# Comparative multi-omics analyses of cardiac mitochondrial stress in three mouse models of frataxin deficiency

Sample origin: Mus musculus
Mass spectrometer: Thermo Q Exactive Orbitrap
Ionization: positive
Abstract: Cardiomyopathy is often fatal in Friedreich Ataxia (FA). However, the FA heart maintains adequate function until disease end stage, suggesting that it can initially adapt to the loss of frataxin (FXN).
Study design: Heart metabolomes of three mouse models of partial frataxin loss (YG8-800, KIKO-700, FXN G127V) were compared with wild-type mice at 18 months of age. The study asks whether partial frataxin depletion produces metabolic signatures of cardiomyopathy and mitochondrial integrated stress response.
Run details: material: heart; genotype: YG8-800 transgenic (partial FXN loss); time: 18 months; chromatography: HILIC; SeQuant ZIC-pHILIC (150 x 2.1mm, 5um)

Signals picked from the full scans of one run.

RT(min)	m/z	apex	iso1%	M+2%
16.59	171.149	1.0e6	-	-
16.59	130.159	8.7e5	-	-
16.74	163.133	1.4e6	-	-
16.79	112.087	6.9e5	-	-
16.99	171.149	1.0e6	-	-
17.32	171.149	9.9e5	-	-
17.57	128.953	6.4e5	-	-
17.80	128.953	6.7e5	-	-
17.82	171.149	9.6e5	-	-
17.98	130.159	8.5e5	-	-
17.98	186.034	5.9e5	-	-
18.02	132.077	6.7e6	4	-
18.02	147.076	7.6e5	-	-
18.04	165.051	7.5e5	4	13
18.09	247.093	7.8e5	10	-
18.16	124.087	9.4e5	6	-
18.50	144.982	9.1e5	-	-
18.55	163.133	2.3e6	-	-
18.55	171.149	7.0e5	-	-
18.57	186.034	1.5e6	6	-
18.57	162.034	6.9e5	4	-
18.64	132.077	1.5e6	-	-
18.68	197.001	2.1e6	5	-
18.68	155.974	1.5e6	3	-
18.68	181.028	5.6e5	6	-
18.81	117.066	2.4e6	-	-
18.81	199.001	1.9e6	6	37
18.81	140.002	7.4e5	-	-
18.85	157.974	8.5e5	-	-
18.93	124.087	1.6e7	7	-
18.93	123.079	9.4e5	7	17
19.00	102.055	8.0e5	-	-
19.00	85.076	6.9e5	-	-
19.00	143.081	6.2e5	-	-
19.02	145.061	5.7e5	-	-
19.06	117.066	2.9e6	4	-
19.06	113.071	2.5e6	5	3
19.06	98.071	2.1e6	-	-
19.06	114.066	1.9e6	4	17
19.06	140.082	1.8e6	-	-
